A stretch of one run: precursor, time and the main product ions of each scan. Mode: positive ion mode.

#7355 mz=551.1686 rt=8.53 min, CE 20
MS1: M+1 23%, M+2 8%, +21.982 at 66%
m/z                 RelativeIntensity %
=======================================
131.084             3
157.064             4
159.079             4
174.066             7
175.073             4
189.088             15
190.092             6
201.089             8
219.099             100
220.101             12

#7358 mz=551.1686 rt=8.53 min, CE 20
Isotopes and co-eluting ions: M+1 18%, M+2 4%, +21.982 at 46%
m/z                 RelativeIntensity %
=======================================
141.069             3
157.063             3
159.078             5
174.064             4
186.066             3
189.089             17
190.093             3
201.089             6
219.099             100
220.102             21

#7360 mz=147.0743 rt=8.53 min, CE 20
m/z                 RelativeIntensity %
=======================================
51.023              100
56.049              66
71.743              16
79.053              62
83.204              16
84.042              71
98.345              16
108.705             16
129.062             64
132.064             98

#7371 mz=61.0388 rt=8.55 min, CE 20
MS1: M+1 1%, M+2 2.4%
m/z                 RelativeIntensity %
=======================================
43.499              33
59.041              100

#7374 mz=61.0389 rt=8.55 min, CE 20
m/z                 RelativeIntensity %
=======================================
40.808              28
44.977              100
47.897              28
53.856              28

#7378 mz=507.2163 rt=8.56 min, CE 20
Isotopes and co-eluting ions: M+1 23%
m/z                 RelativeIntensity %
=======================================
45.033              23
123.042             35
147.042             23
271.164             28
295.200             20
313.176             31
313.212             34
331.223             24
333.241             22
507.218             100

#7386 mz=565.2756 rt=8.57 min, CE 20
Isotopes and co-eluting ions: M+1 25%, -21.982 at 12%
m/z                 RelativeIntensity %
=======================================
170.059             11
235.058             6
267.057             6
276.112             7
280.086             7
293.142             18
389.245             100
390.182             6
390.252             15
565.274             63

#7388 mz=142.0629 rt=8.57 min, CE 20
m/z                 RelativeIntensity %
=======================================
41.011              26
51.022              51
62.015              25
63.017              37
63.023              52
68.977              29
89.038              36
113.037             21
115.052             100
140.047             58

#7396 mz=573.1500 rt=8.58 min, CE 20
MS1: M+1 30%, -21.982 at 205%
m/z                 RelativeIntensity %
=======================================
123.080             20
131.050             18
145.098             24
170.054             26
203.101             19
203.137             18
299.192             19
397.123             93
398.125             32
573.151             100

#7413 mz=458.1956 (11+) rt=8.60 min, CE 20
m/z                 RelativeIntensity %
=======================================
45.032              9
115.051             12
127.074             9
151.073             100
175.074             10
201.051             27
229.117             12
247.129             38
265.140             49
266.141             9

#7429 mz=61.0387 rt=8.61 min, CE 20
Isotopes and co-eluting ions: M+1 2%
m/z                 RelativeIntensity %
=======================================
41.981              100
55.209              100
56.105              100

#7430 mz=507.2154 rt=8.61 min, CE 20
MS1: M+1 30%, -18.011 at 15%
m/z                 RelativeIntensity %
=======================================
147.042             56
148.046             30
157.119             28
171.118             40
189.163             28
253.190             33
295.164             46
314.176             31
331.075             45
507.217             100

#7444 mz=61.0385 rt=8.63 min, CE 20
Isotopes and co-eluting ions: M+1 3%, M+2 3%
m/z                 RelativeIntensity %
=======================================
49.270              100
50.802              100
55.715              100

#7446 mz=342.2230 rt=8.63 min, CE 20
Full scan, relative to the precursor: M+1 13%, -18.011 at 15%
m/z                 RelativeIntensity %
=======================================
41.038              22
43.017              26
59.048              24
60.079              21
69.069              27
81.066              16
86.095              17
157.062             16
203.067             16
342.223             100

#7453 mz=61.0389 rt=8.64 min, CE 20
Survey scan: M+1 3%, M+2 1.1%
m/z                 RelativeIntensity %
=======================================
46.850              100
48.541              100
50.592              100

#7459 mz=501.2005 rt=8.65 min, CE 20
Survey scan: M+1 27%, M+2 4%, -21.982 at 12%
m/z                 RelativeIntensity %
=======================================
61.039              31
113.027             8
124.120             10
151.073             100
196.065             10
247.129             29
265.140             59
325.154             9
325.195             38
326.196             13

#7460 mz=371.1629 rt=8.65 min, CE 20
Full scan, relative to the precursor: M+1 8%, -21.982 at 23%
m/z                 RelativeIntensity %
=======================================
53.037              55
73.027              32
79.053              41
115.052             42
121.100             34
132.003             30
173.139             29
195.134             58
199.018             31
371.162             100

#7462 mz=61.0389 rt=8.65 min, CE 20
m/z                 RelativeIntensity %
=======================================
40.136              22
42.588              22
44.012              100

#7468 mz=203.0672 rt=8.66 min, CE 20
m/z                 RelativeIntensity %
=======================================
43.016              34
53.037              31
57.069              50
115.052             100
119.082             59
131.047             64
143.049             30
147.077             41
160.116             41
203.069             34

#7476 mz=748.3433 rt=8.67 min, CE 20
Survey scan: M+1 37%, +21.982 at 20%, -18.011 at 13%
m/z                 RelativeIntensity %
=======================================
83.011              3
103.051             5
131.046             100
132.050             5
180.098             4
206.078             72
207.081             7
207.103             2
295.204             2
507.248             2

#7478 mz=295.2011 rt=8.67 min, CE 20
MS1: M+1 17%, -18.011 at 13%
m/z                 RelativeIntensity %
=======================================
43.054              80
105.070             67
121.101             75
128.060             90
129.067             92
145.059             64
169.099             83
189.125             63
277.192             77
295.200             100

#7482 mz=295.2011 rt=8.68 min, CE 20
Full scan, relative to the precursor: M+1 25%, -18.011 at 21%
m/z                 RelativeIntensity %
=======================================
53.039              31
57.033              34
128.060             39
135.079             33
181.100             26
185.131             27
221.128             36
231.134             27
253.146             27
295.203             100

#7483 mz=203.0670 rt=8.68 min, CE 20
m/z                 RelativeIntensity %
=======================================
67.054              48
103.051             58
115.053             100
116.060             46
118.942             77
121.022             42
131.046             52
141.068             57
144.055             70
189.075             46

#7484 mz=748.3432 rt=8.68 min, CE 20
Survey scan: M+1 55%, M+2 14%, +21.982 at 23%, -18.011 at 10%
m/z                 RelativeIntensity %
=======================================
103.051             9
131.047             100
132.050             11
180.100             5
206.078             100
207.083             14
279.204             3
297.223             3
410.196             3
599.211             2

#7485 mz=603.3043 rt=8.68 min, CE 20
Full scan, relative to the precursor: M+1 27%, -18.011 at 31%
m/z                 RelativeIntensity %
=======================================
61.039              100
147.113             13
277.191             10
285.216             11
295.200             33
313.212             21
314.213             18
331.222             79
349.232             24
367.243             12

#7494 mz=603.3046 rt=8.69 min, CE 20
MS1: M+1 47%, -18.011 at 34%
m/z                 RelativeIntensity %
=======================================
61.039              100
155.082             16
169.097             23
295.203             13
301.212             13
313.213             53
331.222             52
332.227             13
349.233             13
367.248             13

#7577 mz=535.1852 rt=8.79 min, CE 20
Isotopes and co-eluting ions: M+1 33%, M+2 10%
m/z                 RelativeIntensity %
=======================================
61.039              9
107.047             20
133.062             32
134.066             5
145.062             5
263.102             8
281.113             25
282.116             8
299.124             100
300.128             17

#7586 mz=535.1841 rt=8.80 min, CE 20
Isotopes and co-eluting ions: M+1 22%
m/z                 RelativeIntensity %
=======================================
61.039              11
107.047             25
133.063             33
145.063             8
263.103             10
281.114             31
282.117             8
299.123             100
300.126             23
361.196             7

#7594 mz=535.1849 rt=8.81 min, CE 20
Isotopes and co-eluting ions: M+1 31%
m/z                 RelativeIntensity %
=======================================
61.038              5
62.059              5
107.048             24
133.063             28
145.063             5
245.092             5
263.103             8
281.113             21
299.123             100
300.126             13

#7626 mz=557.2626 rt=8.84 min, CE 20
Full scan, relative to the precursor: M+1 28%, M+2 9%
m/z                 RelativeIntensity %
=======================================
61.039              37
239.175             27
257.185             53
285.181             25
303.191             100
304.195             15
321.202             44
322.205             18
329.207             14
347.216             23

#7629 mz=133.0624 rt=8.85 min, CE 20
m/z                 RelativeIntensity %
=======================================
45.034              100
51.023              99
81.243              12
81.535              12
94.619              12
95.277              12

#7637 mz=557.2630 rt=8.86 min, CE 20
m/z                 RelativeIntensity %
=======================================
61.038              22
239.176             17
257.186             41
285.181             18
303.191             100
304.195             13
321.201             62
322.204             14
347.216             35
365.228             18

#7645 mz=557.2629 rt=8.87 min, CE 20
m/z                 RelativeIntensity %
=======================================
61.039              37
209.129             14
239.178             28
257.186             57
285.182             41
303.191             100
304.195             22
321.202             60
347.215             36
365.230             21

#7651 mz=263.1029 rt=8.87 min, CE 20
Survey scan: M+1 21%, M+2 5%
m/z                 RelativeIntensity %
=======================================
57.069              91
67.053              62
117.068             71
144.078             69
157.058             74
203.077             64
215.086             88
219.077             86
245.094             61
263.101             100

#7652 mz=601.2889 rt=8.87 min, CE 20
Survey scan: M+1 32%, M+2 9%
m/z                 RelativeIntensity %
=======================================
61.038              100
163.073             9
271.203             14
311.194             13
329.205             29
330.207             14
331.224             10
347.216             65
348.222             14
365.228             39

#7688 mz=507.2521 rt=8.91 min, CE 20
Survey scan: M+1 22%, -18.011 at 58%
m/z                 RelativeIntensity %
=======================================
137.057             42
253.190             69
255.208             51
256.215             44
277.213             52
329.168             75
330.175             100
331.224             41
334.195             69
507.256             69

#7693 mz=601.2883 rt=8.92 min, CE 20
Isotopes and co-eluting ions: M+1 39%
m/z                 RelativeIntensity %
=======================================
61.039              100
271.203             12
285.179             10
311.197             12
329.208             38
331.223             24
347.217             81
348.221             29
365.229             74
366.231             18

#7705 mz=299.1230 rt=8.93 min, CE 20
m/z                 RelativeIntensity %
=======================================
41.037              49
45.033              43
45.037              41
66.032              40
103.053             42
107.048             100
115.052             64
133.063             90
227.179             41
235.108             42

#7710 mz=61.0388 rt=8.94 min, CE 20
m/z                 RelativeIntensity %
=======================================
55.720              100

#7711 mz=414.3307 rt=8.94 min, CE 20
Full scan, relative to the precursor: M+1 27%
m/z                 RelativeIntensity %
=======================================
45.033              5
57.069              5
81.068              6
105.069             5
145.099             4
167.067             5
221.151             7
227.126             7
237.179             5
414.331             100

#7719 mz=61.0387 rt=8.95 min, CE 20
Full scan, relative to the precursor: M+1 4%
m/z                 RelativeIntensity %
=======================================
48.681              100
53.298              100

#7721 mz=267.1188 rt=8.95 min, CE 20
m/z                 RelativeIntensity %
=======================================
43.017              65
45.033              57
55.017              65
69.031              35
73.028              30
119.085             21
165.052             100
207.095             36
211.061             22
221.113             23

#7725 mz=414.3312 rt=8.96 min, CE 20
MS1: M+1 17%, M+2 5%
m/z                 RelativeIntensity %
=======================================
43.054              5
45.033              5
57.069              4
73.028              4
98.093              5
105.067             4
193.155             4
199.018             5
221.148             5
414.330             100

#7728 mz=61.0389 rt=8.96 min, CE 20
m/z                 RelativeIntensity %
=======================================
45.055              100
49.180              100
56.594              100

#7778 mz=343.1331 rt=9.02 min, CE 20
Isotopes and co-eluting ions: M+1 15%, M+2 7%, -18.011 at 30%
m/z                 RelativeIntensity %
=======================================
55.054              98
59.048              73
67.052              100
85.065              60
86.095              94
93.032              83
125.045             66
167.106             70
237.018             68
273.167             80

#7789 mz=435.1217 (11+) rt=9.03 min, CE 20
m/z                 RelativeIntensity %
=======================================
43.054              72
46.065              21
67.054              28
121.063             70
137.057             34
139.109             23
149.058             58
223.165             86
259.094             100
260.097             23

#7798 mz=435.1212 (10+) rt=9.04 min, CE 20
m/z                 RelativeIntensity %
=======================================
43.054              33
46.065              9
67.053              9
141.017             13
149.059             18
165.054             13
205.156             15
223.165             100
224.170             16
259.093             18

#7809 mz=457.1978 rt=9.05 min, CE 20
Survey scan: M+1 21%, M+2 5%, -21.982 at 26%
m/z                 RelativeIntensity %
=======================================
44.048              4
46.035              4
67.053              6
71.047              4
209.114             4
263.119             4
281.169             100
282.078             4
282.172             18
457.198             56

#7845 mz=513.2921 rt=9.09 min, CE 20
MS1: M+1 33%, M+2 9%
m/z                 RelativeIntensity %
=======================================
59.072              11
85.028              12
105.072             9
130.084             8
145.100             10
157.099             8
198.137             8
301.218             8
336.216             11
513.295             100

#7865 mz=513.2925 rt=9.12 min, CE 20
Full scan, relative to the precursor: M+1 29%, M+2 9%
m/z                 RelativeIntensity %
=======================================
41.038              9
60.080              10
105.069             11
119.083             9
128.060             6
144.099             9
159.114             9
336.216             7
337.219             7
513.293             100

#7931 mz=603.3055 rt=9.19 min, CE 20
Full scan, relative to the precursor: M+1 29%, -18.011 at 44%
m/z                 RelativeIntensity %
=======================================
61.039              30
253.193             25
277.190             19
295.199             30
301.210             24
313.211             45
314.214             28
331.223             100
332.223             20
349.232             65

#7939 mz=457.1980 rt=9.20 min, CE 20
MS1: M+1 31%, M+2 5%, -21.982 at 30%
m/z                 RelativeIntensity %
=======================================
131.082             6
151.073             8
161.097             7
165.088             4
245.113             8
281.120             6
281.168             100
282.172             10
423.145             4
457.198             30

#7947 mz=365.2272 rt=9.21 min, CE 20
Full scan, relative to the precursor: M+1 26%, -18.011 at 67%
m/z                 RelativeIntensity %
=======================================
41.039              62
53.039              100
55.054              86
57.069              58
67.051              81
79.054              65
155.086             70
329.208             91
331.223             70
347.216             75

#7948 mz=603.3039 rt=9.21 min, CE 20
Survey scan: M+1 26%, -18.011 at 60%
m/z                 RelativeIntensity %
=======================================
61.039              95
253.192             46
271.200             40
295.200             75
301.213             43
313.210             75
314.215             39
331.222             100
332.224             41
349.233             63

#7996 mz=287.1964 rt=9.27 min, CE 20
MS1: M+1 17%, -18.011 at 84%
m/z                 RelativeIntensity %
=======================================
41.038              51
55.055              55
56.048              59
117.068             70
137.058             63
144.080             58
171.118             56
185.129             56
271.145             48
287.196             100

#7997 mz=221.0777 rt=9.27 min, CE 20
m/z                 RelativeIntensity %
=======================================
41.038              56
43.018              100
51.021              66
53.037              45
65.037              64
103.054             71
108.062             49
121.102             57
179.104             48
202.130             51

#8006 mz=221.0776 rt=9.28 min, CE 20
m/z                 RelativeIntensity %
=======================================
41.038              100
43.053              83
53.046              50
56.049              41
69.069              44
121.100             37
145.064             32
149.097             34
177.134             42
178.999             31

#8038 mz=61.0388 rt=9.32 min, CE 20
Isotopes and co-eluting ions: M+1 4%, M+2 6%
m/z                 RelativeIntensity %
=======================================
47.190              100
50.908              100
55.588              100
57.696              100

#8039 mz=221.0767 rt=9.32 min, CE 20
m/z                 RelativeIntensity %
=======================================
41.038              51
43.018              92
43.054              50
56.941              41
64.906              100
81.070              40
103.053             45
143.047             46
145.064             42
162.133             43

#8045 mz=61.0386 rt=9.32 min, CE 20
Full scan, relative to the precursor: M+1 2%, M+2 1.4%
m/z                 RelativeIntensity %
=======================================
43.427              100
55.530              100

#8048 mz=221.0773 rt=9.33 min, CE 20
m/z                 RelativeIntensity %
=======================================
41.038              100
43.018              90
45.034              68
55.028              66
57.033              66
74.945              52
102.043             65
133.099             63
145.100             72
165.052             65

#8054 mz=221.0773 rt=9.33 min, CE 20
m/z                 RelativeIntensity %
=======================================
41.045              63
55.055              94
57.070              68
65.037              68
71.048              77
106.072             67
133.098             100
145.058             83
161.092             70
193.157             93

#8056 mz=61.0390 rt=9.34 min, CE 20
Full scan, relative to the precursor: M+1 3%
m/z                 RelativeIntensity %
=======================================
40.855              100
51.565              100
53.681              100
54.272              100
58.223              100

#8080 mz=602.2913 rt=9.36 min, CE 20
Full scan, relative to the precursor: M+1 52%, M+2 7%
m/z                 RelativeIntensity %
=======================================
126.053             13
138.053             76
168.063             12
186.074             28
204.084             100
205.089             16
283.238             14
329.206             14
347.215             27
365.225             55

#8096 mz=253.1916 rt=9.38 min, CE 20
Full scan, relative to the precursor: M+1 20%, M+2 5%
m/z                 RelativeIntensity %
=======================================
42.041              39
43.054              41
55.054              62
115.051             39
117.067             34
128.060             35
129.067             62
142.078             53
166.099             46
253.193             100

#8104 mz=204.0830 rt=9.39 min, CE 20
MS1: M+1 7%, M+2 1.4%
m/z                 RelativeIntensity %
=======================================
41.037              60
53.040              52
56.061              58
57.933              68
77.038              98
115.052             92
143.045             66
160.052             100
175.072             26

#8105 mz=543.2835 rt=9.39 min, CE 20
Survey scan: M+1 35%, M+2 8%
m/z                 RelativeIntensity %
=======================================
61.039              100
141.016             13
237.069             16
243.169             14
253.192             38
271.203             48
289.213             31
329.207             22
347.217             26
348.220             19

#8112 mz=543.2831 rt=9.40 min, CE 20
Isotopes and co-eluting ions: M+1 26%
m/z                 RelativeIntensity %
=======================================
44.012              6
61.039              100
141.016             6
253.189             16
271.203             40
289.214             6
329.203             6
348.219             8
349.182             6
447.237             7

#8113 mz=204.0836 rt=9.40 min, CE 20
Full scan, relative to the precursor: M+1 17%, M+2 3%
m/z                 RelativeIntensity %
=======================================
42.998              100
58.072              70
79.054              78
84.959              98
119.047             94
128.059             57
145.025             39
148.050             87
176.059             89
188.043             85

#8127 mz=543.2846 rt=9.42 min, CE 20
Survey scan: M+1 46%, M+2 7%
m/z                 RelativeIntensity %
=======================================
61.039              100
145.098             14
161.128             13
199.141             18
237.067             15
253.191             34
271.202             34
272.205             23
429.222             31
447.229             24

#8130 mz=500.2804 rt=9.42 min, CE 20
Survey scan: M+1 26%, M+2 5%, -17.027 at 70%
m/z                 RelativeIntensity %
=======================================
133.100             18
159.027             24
213.160             24
253.192             26
254.195             18
271.203             100
272.206             20
289.210             22
323.166             18
324.151             20

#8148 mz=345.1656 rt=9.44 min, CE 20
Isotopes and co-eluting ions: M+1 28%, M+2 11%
m/z                 RelativeIntensity %
=======================================
55.053              30
61.037              38
105.069             45
147.041             35
178.074             28
237.121             35
239.140             34
273.143             30
281.146             35
345.165             100

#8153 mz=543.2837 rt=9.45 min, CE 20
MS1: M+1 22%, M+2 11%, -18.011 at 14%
m/z                 RelativeIntensity %
=======================================
45.033              8
61.039              100
141.017             9
197.127             9
253.192             16
271.201             31
272.204             7
289.212             11
307.225             9
348.222             9

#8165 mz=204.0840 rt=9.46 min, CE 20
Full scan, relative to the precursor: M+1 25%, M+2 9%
m/z                 RelativeIntensity %
=======================================
53.939              58
56.941              71
115.102             19
117.959             90
141.068             96
144.973             19
159.117             85
161.152             81
162.098             100
166.142             19

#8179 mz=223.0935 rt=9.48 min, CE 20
m/z                 RelativeIntensity %
=======================================
41.045              79
43.054              84
45.032              49
67.054              92
69.068              58
103.052             70
121.061             100
123.042             69
147.041             82
149.020             70

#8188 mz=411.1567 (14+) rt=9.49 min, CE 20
m/z                 RelativeIntensity %
=======================================
45.033              54
71.085              53
93.068              27
109.099             30
143.083             23
169.097             22
199.164             25
219.134             31
235.127             54
237.143             100

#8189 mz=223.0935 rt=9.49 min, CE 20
m/z                 RelativeIntensity %
=======================================
43.017              59
45.033              61
55.054              62
69.069              100
79.053              66
105.067             67
135.082             61
153.042             61
164.153             48
177.068             62

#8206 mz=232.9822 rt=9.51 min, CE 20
m/z                 RelativeIntensity %
=======================================
41.039              93
51.022              49
79.052              49
115.054             100
117.067             55
119.084             89
120.080             50
123.040             52
186.102             69
187.147             52

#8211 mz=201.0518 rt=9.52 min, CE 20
m/z                 RelativeIntensity %
=======================================
43.019              84
46.065              89
55.054              79
55.061              59
59.051              98
89.037              76
115.051             62
159.048             57
159.074             60
159.109             100

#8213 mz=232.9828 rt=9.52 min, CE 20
m/z                 RelativeIntensity %
=======================================
51.022              64
55.053              62
67.053              62
102.984             72
135.114             47
152.060             53
158.066             72
160.122             100
173.078             54
173.130             48

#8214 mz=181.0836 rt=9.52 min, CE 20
m/z                 RelativeIntensity %
=======================================
43.018              92
53.002              48
53.038              100
55.017              52
55.053              91
67.053              63
121.064             65
121.099             58
155.084             43
165.066             47

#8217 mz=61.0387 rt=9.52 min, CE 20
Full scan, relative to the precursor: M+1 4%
m/z                 RelativeIntensity %
=======================================
43.989              51
44.012              100
55.764              20
57.610              20

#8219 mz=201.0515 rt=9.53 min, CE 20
m/z                 RelativeIntensity %
=======================================
43.053              98
55.054              68
58.487              44
63.022              98
115.053             80
131.084             64
143.049             98
159.966             58
160.120             100
173.057             34

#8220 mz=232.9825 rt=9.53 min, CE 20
m/z                 RelativeIntensity %
=======================================
41.039              75
43.053              90
51.022              93
53.000              100
55.019              61
59.047              69
69.069              67
143.085             62
158.082             61
173.058             62

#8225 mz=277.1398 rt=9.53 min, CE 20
m/z                 RelativeIntensity %
=======================================
41.038              47
53.038              42
55.053              35
67.054              34
133.057             24
149.057             25
165.087             100
171.110             26
187.072             24
188.112             23

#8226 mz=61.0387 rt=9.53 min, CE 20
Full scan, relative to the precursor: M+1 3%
m/z                 RelativeIntensity %
=======================================
56.869              100

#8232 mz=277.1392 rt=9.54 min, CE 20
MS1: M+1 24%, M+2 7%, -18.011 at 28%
m/z                 RelativeIntensity %
=======================================
43.017              100
45.034              77
105.068             54
114.981             40
121.062             46
135.080             44
159.028             49
165.088             94
187.109             41
231.132             69

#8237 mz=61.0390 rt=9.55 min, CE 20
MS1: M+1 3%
m/z                 RelativeIntensity %
=======================================
42.603              100
43.959              100

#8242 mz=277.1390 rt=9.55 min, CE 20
m/z                 RelativeIntensity %
=======================================
77.024              22
81.068              26
122.070             22
124.050             21
147.114             25
165.088             100
189.103             25
231.138             26
241.117             25
259.129             37

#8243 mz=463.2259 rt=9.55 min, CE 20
m/z                 RelativeIntensity %
=======================================
137.058             29
203.065             100
209.130             52
269.188             49
287.195             46
288.155             61
289.156             25
289.172             43
351.229             27
463.226             100

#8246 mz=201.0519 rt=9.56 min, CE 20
m/z                 RelativeIntensity %
=======================================
42.260              13
58.031              13
90.235              13
91.052              59
109.721             13
115.063             52
128.059             58
159.115             77
183.078             86
201.050             100

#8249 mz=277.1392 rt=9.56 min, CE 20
m/z                 RelativeIntensity %
=======================================
41.038              40
53.038              18
55.017              48
55.053              49
100.966             18
153.069             20
165.088             100
181.049             25
231.096             19
260.122             18

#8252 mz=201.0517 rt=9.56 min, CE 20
m/z                 RelativeIntensity %
=======================================
40.095              7
42.741              7
59.222              7
67.756              7
77.181              7
99.024              30
115.053             100
147.114             39
160.050             41
201.052             88

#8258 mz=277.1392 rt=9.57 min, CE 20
m/z                 RelativeIntensity %
=======================================
43.018              31
43.053              28
73.028              26
78.030              24
119.087             25
137.093             23
165.088             100
173.093             26
195.114             34
241.122             29

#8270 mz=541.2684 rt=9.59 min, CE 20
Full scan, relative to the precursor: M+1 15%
m/z                 RelativeIntensity %
=======================================
57.067              9
61.039              100
62.042              9
189.126             9
269.187             16
270.188             15
287.197             69
288.201             21
289.214             13
457.235             9

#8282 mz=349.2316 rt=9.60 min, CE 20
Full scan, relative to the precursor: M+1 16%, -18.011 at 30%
m/z                 RelativeIntensity %
=======================================
44.021              43
61.010              49
93.070              47
105.067             49
115.053             46
130.050             91
277.203             54
313.214             100
331.221             51
349.230             58

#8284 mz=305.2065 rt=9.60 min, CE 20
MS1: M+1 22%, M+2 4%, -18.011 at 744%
m/z                 RelativeIntensity %
=======================================
41.039              61
67.053              97
81.067              100
105.069             69
109.098             70
129.063             62
157.098             75
160.050             68
215.081             59
215.142             53

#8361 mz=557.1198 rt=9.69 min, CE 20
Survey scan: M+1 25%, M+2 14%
m/z                 RelativeIntensity %
=======================================
107.046             39
128.075             37
149.122             44
182.046             71
250.108             69
365.205             40
380.207             39
381.090             83
555.298             100
557.125             57

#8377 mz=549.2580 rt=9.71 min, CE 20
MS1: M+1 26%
m/z                 RelativeIntensity %
=======================================
45.033              19
62.060              19
135.042             31
171.081             20
194.068             20
314.171             23
354.100             31
356.311             21
373.232             21
549.261             100

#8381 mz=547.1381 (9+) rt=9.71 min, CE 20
m/z                 RelativeIntensity %
=======================================
135.041             83
149.021             82
203.066             38
231.061             34
335.085             27
353.096             60
371.108             35
371.216             30
373.228             28
549.260             100

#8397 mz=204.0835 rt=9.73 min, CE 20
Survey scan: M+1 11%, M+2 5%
m/z                 RelativeIntensity %
=======================================
41.038              74
43.017              72
45.032              75
51.023              64
55.019              61
57.070              100
69.069              95
103.053             82
128.063             90
130.064             74

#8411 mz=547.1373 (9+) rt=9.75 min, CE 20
m/z                 RelativeIntensity %
=======================================
81.033              32
135.042             33
149.020             100
150.024             21
203.067             47
335.087             23
353.097             84
371.106             28
371.213             23
549.259             49

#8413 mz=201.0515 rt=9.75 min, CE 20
m/z                 RelativeIntensity %
=======================================
41.037              69
55.018              68
55.054              45
91.052              45
96.043              56
114.126             58
129.069             100
140.978             54
141.070             55
201.052             81

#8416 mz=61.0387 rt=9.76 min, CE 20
m/z                 RelativeIntensity %
=======================================
47.499              100
49.627              100

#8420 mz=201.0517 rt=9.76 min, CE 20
m/z                 RelativeIntensity %
=======================================
43.017              56
44.049              26
55.053              68
69.034              21
109.049             25
111.774             26
114.126             100
115.052             48
121.099             21
145.098             38

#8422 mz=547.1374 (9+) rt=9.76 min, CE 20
m/z                 RelativeIntensity %
=======================================
81.032              34
135.042             49
149.021             100
197.078             27
203.069             26
249.072             24
282.049             26
353.098             63
371.105             33
549.258             75

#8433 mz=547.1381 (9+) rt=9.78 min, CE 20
m/z                 RelativeIntensity %
=======================================
129.067             44
147.037             34
149.021             100
157.063             32
187.070             39
203.068             43
231.061             33
249.075             36
353.099             57
371.106             33

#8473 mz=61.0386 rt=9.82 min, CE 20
m/z                 RelativeIntensity %
=======================================
43.460              100

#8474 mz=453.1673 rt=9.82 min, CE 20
m/z                 RelativeIntensity %
=======================================
45.032              29
61.039              33
62.057              51
119.081             57
189.083             39
276.068             31
277.134             30
277.173             100
279.135             56
302.210             30

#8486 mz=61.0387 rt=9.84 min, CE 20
m/z                 RelativeIntensity %
=======================================
50.622              100

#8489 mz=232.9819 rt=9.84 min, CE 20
m/z                 RelativeIntensity %
=======================================
41.038              96
43.020              90
43.032              48
50.335              11
56.963              40
79.054              100
99.042              80
133.097             16
147.043             94
159.116             33

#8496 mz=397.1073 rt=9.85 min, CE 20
m/z                 RelativeIntensity %
=======================================
43.054              25
45.033              30
57.068              26
73.029              23
115.053             45
121.063             24
123.042             26
143.046             22
161.057             100
173.058             40

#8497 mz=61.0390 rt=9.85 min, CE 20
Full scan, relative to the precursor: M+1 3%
m/z                 RelativeIntensity %
=======================================
61.006              100

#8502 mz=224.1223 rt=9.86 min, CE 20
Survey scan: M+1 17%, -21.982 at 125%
m/z                 RelativeIntensity %
=======================================
51.022              56
55.018              44
58.034              60
79.051              43
81.068              100
123.043             52
138.100             55
159.075             49
177.162             48
182.123             39

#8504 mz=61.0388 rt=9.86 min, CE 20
m/z                 RelativeIntensity %
=======================================
47.994              18
50.455              18
51.782              18
53.997              100
55.165              18

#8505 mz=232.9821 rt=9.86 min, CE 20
m/z                 RelativeIntensity %
=======================================
40.968              48
53.037              78
55.054              100
55.934              59
71.049              61
124.046             55
129.063             54
135.080             65
153.027             49
157.062             57

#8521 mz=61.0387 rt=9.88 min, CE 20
m/z                 RelativeIntensity %
=======================================
45.351              100
58.496              100

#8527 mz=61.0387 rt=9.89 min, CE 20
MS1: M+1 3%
m/z                 RelativeIntensity %
=======================================
44.326              100
56.766              100

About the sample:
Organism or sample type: Homo sapiens
MS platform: Bruker TIMS tof MS
Extract: untreated raw urine
Material: urine
This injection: chromatography: Reversed phase; Bruker Intensity Solo 1.8 C18-2 (2.1 × 100 mm 1.8 μm 90 Å); sample source: Urine; factor: Metabolite peak Area
Project: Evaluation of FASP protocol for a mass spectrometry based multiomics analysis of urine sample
